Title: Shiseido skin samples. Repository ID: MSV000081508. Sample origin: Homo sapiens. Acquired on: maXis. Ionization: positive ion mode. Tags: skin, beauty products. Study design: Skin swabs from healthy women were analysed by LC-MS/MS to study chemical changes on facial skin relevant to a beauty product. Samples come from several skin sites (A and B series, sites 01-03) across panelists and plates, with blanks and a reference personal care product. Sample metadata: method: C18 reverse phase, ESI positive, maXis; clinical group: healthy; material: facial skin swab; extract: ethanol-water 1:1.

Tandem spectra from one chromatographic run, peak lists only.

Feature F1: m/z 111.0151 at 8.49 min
| M/Z | height |
| :-: | :-: |
| 92.9462 | 1000 |

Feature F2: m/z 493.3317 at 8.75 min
| M/Z | height |
| :-: | :-: |
| 327.2559 | 1000 |
| 349.2324 | 474 |
| 111.0516 | 183 |
| 328.2584 | 183 |
| 127.0747 | 151 |
| 414.3217 | 146 |
| 491.3746 | 139 |
| 203.0249 | 131 |
| 327.3079 | 123 |
| 85.0628 | 120 |

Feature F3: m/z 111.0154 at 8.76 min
| M/Z | height |
| :-: | :-: |
| 78.7073 | 1000 |

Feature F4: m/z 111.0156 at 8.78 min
| M/Z | height |
| :-: | :-: |
| 110.0708 | 1000 |
| 111.0648 | 530 |
| 111.0497 | 391 |
| 111.0902 | 296 |

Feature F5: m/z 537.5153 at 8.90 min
| M/Z | height |
| :-: | :-: |
| 282.2780 | 1000 |
| 283.2800 | 182 |
| 281.2949 | 168 |
| 299.3075 | 122 |
| 300.3084 | 43 |

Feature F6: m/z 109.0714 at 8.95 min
| M/Z | height |
| :-: | :-: |
| 109.0739 | 1000 |
| 102.0239 | 33 |

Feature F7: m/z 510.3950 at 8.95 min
| M/Z | height |
| :-: | :-: |
| 269.2448 | 1000 |
| 115.0728 | 293 |
| 282.2756 | 195 |
| 91.0554 | 164 |
| 269.2922 | 163 |
| 304.1143 | 160 |
| 208.1089 | 140 |
| 125.1311 | 132 |
| 207.1431 | 130 |
| 489.8193 | 129 |

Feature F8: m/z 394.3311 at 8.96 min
| M/Z | height |
| :-: | :-: |
| 322.2554 | 1000 |
| 323.2527 | 276 |
| 251.1522 | 182 |
| 106.0267 | 139 |
| 260.0658 | 112 |
| 324.2561 | 89 |
| 351.2205 | 89 |
| 337.0894 | 69 |
| 275.2706 | 64 |
| 336.2586 | 56 |

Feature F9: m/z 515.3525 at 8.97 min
| M/Z | height |
| :-: | :-: |
| 138.0502 | 1000 |
| 218.0612 | 962 |
| 178.9024 | 896 |
| 185.9520 | 802 |
| 203.9579 | 783 |
| 221.0322 | 708 |
| 178.8784 | 679 |
| 290.8310 | 679 |
| 435.1627 | 661 |
| 190.9004 | 651 |

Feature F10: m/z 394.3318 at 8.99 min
| M/Z | height |
| :-: | :-: |
| 262.8570 | 1000 |
| 101.0590 | 877 |
| 322.2489 | 746 |
| 323.2576 | 711 |
| 227.0482 | 641 |
| 323.1657 | 623 |
| 223.1268 | 579 |
| 197.1311 | 482 |
| 379.3205 | 447 |
| 333.1318 | 368 |

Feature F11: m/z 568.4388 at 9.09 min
| M/Z | height |
| :-: | :-: |
| 269.2448 | 1000 |
| 91.0526 | 533 |
| 99.0823 | 438 |
| 282.2754 | 423 |
| 175.1302 | 371 |
| 565.5646 | 296 |
| 566.5703 | 281 |
| 159.1371 | 230 |
| 551.4343 | 228 |
| 233.1723 | 204 |

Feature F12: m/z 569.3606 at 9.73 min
| M/Z | height |
| :-: | :-: |
| 121.0986 | 1000 |
| 233.1692 | 866 |
| 567.3706 | 851 |
| 307.1136 | 717 |
| 175.1481 | 709 |
| 117.1021 | 657 |
| 566.9884 | 642 |
| 296.2642 | 620 |
| 345.1328 | 605 |
| 282.2871 | 560 |

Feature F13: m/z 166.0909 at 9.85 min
| M/Z | height |
| :-: | :-: |
| 148.0879 | 1000 |
| 125.1046 | 676 |
| 150.0610 | 667 |
| 121.0750 | 632 |
| 126.0998 | 614 |
| 120.0775 | 588 |

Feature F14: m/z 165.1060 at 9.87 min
| M/Z | height |
| :-: | :-: |
| 165.1093 | 1000 |
| 124.0825 | 512 |
| 148.0864 | 470 |
| 139.9688 | 295 |
| 125.0817 | 258 |
| 125.1097 | 115 |

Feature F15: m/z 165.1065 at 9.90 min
| M/Z | height |
| :-: | :-: |
| 124.0871 | 1000 |
| 136.0967 | 277 |
| 148.0465 | 219 |

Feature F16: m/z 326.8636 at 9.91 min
| M/Z | height |
| :-: | :-: |
| 158.9629 | 1000 |
| 90.9754 | 344 |
| 233.9111 | 129 |
| 158.0912 | 117 |
| 160.0904 | 102 |
| 90.9911 | 100 |
| 325.2289 | 100 |

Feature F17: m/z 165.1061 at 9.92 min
| M/Z | height |
| :-: | :-: |
| 124.0881 | 1000 |
| 112.0456 | 330 |

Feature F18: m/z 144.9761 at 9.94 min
| M/Z | height |
| :-: | :-: |
| 121.9655 | 1000 |
| 103.9556 | 137 |
| 131.9603 | 56 |
| 123.9705 | 26 |

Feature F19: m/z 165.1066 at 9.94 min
| M/Z | height |
| :-: | :-: |
| 124.0865 | 1000 |
| 83.0596 | 412 |
| 123.0962 | 323 |
| 148.0884 | 293 |
| 147.0907 | 168 |

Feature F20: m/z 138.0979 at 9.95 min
| M/Z | height |
| :-: | :-: |
| 138.1014 | 1000 |
| 97.0847 | 55 |

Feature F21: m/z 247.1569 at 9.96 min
| M/Z | height |
| :-: | :-: |
| 124.0869 | 1000 |
| 165.1189 | 154 |
| 222.9368 | 140 |
| 116.9745 | 107 |
| 228.9386 | 98 |
| 130.8931 | 94 |
| 205.1272 | 92 |
| 206.1378 | 89 |
| 170.9571 | 77 |
| 229.1132 | 70 |

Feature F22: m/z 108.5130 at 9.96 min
| M/Z | height |
| :-: | :-: |
| 98.0124 | 1000 |
| 97.0240 | 309 |
| 88.0199 | 250 |
| 96.0061 | 250 |
| 77.9962 | 230 |
| 104.0167 | 230 |
| 87.0042 | 218 |
| 92.9462 | 209 |
| 89.0050 | 196 |
| 91.9369 | 154 |

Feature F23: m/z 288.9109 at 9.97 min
| M/Z | height |
| :-: | :-: |
| 266.9109 | 1000 |
| 286.9242 | 611 |
| 268.9081 | 461 |
| 265.9171 | 341 |
| 284.9297 | 271 |
| 240.9153 | 265 |
| 210.9249 | 259 |
| 218.9021 | 228 |
| 261.9353 | 221 |
| 247.8934 | 195 |

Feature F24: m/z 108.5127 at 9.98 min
| M/Z | height |
| :-: | :-: |
| 87.0030 | 1000 |
| 98.0127 | 692 |
| 88.0021 | 594 |
| 96.0093 | 460 |
| 77.0002 | 427 |
| 90.9459 | 369 |
| 89.9460 | 272 |
| 106.9371 | 272 |
| 79.0173 | 265 |
| 96.0785 | 120 |

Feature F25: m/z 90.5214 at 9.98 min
| M/Z | height |
| :-: | :-: |
| 79.0166 | 1000 |
| 88.0223 | 194 |
| 77.9318 | 144 |
| 87.8637 | 24 |

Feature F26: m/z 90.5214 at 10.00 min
| M/Z | height |
| :-: | :-: |
| 88.0220 | 1000 |
| 79.0159 | 354 |
| 88.0943 | 53 |

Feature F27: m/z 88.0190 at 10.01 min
| M/Z | height |
| :-: | :-: |
| 76.9288 | 1000 |

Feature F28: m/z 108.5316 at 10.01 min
| M/Z | height |
| :-: | :-: |
| 90.9463 | 1000 |
| 86.0073 | 495 |
| 87.0019 | 468 |
| 104.0369 | 295 |
| 95.0086 | 289 |
| 99.0117 | 206 |
| 98.0109 | 109 |
| 89.0482 | 42 |

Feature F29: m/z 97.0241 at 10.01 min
| M/Z | height |
| :-: | :-: |
| 87.0021 | 1000 |
| 86.9861 | 210 |
| 86.0063 | 206 |
| 90.9487 | 186 |
| 78.0453 | 39 |

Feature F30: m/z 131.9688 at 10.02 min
| M/Z | height |
| :-: | :-: |
| 131.9722 | 1000 |
| 113.9623 | 709 |
| 114.9655 | 51 |
| 113.9855 | 30 |
| 84.9538 | 23 |
| 125.9858 | 18 |
| 108.9751 | 17 |
| 94.9380 | 17 |

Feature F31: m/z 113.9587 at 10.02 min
| M/Z | height |
| :-: | :-: |
| 108.9564 | 1000 |
| 97.0061 | 678 |
| 108.9759 | 215 |
